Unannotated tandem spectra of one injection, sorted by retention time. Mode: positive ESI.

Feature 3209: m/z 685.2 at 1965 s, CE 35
649.1; 100.0 | 667.0; 75.3 | 631.1; 20.8 | 461.1; 19.2 | 613.1; 11.0 | 547.0; 10.9 | 565.0; 9.9 | 571.1; 7.4 | 527.1; 6.2 | 529.2; 5.9 | 479.0; 5.1

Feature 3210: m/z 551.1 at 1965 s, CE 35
303.1; 100.0 | 533.1; 3.3

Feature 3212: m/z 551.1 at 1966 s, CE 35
303.1; 100.0

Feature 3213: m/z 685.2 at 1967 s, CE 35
649.1; 100.0 | 667.1; 80.4 | 631.0; 21.8 | 461.1; 19.0 | 613.1; 11.9 | 547.1; 11.6 | 565.0; 10.7 | 527.2; 7.8 | 571.1; 7.1 | 529.2; 6.7 | 479.1; 5.1

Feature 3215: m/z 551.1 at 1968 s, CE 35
303.1; 100.0 | 533.2; 3.2

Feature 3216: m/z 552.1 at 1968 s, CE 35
304.1; 100.0 | 303.1; 61.7 | 534.2; 5.3 | 346.2; 3.1

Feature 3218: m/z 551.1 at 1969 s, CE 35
303.1; 100.0

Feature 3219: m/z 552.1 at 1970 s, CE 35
304.1; 100.0 | 303.1; 61.6 | 534.2; 5.1

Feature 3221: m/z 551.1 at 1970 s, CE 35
303.1; 100.0

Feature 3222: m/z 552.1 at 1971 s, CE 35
304.1; 100.0 | 303.2; 70.8 | 534.1; 5.4

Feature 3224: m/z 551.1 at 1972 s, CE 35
303.1; 100.0

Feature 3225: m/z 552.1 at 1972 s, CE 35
304.1; 100.0 | 303.1; 61.0 | 534.0; 4.8 | 346.1; 3.2

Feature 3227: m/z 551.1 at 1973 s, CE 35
303.1; 100.0

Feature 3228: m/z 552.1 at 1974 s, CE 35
304.1; 100.0 | 303.1; 62.4 | 534.2; 4.8 | 346.2; 3.0

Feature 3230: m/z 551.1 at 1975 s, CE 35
303.1; 100.0

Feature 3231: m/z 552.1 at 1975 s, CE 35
304.1; 100.0 | 303.1; 62.9 | 534.1; 5.1

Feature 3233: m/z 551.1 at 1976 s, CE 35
303.1; 100.0

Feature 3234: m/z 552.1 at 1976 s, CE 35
304.1; 100.0 | 303.1; 62.0 | 534.1; 4.4

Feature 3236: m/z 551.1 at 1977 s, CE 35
303.1; 100.0

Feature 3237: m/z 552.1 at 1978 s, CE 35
304.1; 100.0 | 303.1; 62.3 | 534.1; 4.8 | 346.2; 3.1

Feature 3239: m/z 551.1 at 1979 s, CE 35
303.1; 100.0

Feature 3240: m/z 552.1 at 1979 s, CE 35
304.1; 100.0 | 303.2; 66.8 | 534.0; 4.4 | 346.2; 3.1

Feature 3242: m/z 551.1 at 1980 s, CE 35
303.1; 100.0

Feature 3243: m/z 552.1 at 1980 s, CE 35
304.1; 100.0 | 303.2; 68.6 | 534.1; 5.2

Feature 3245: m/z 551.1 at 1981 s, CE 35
303.1; 100.0

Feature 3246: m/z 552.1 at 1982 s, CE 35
304.1; 100.0 | 303.1; 64.5 | 534.1; 5.2

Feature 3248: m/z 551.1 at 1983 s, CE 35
303.1; 100.0

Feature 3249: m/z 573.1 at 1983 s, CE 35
529.1; 100.0 | 325.1; 21.9 | 487.1; 16.3 | 271.0; 6.6 | 227.2; 3.4

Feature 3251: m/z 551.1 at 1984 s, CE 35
303.1; 100.0

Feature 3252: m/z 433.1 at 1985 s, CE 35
271.1; 100.0

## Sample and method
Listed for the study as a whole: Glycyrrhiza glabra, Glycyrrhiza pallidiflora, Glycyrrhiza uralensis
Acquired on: LTQ-FT (Thermo Fisher Scientific)
Run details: organism: Glycyrrhiza uralensis; tissue: leaf; isolate: KDRI2022_SE34_GU0001
Project: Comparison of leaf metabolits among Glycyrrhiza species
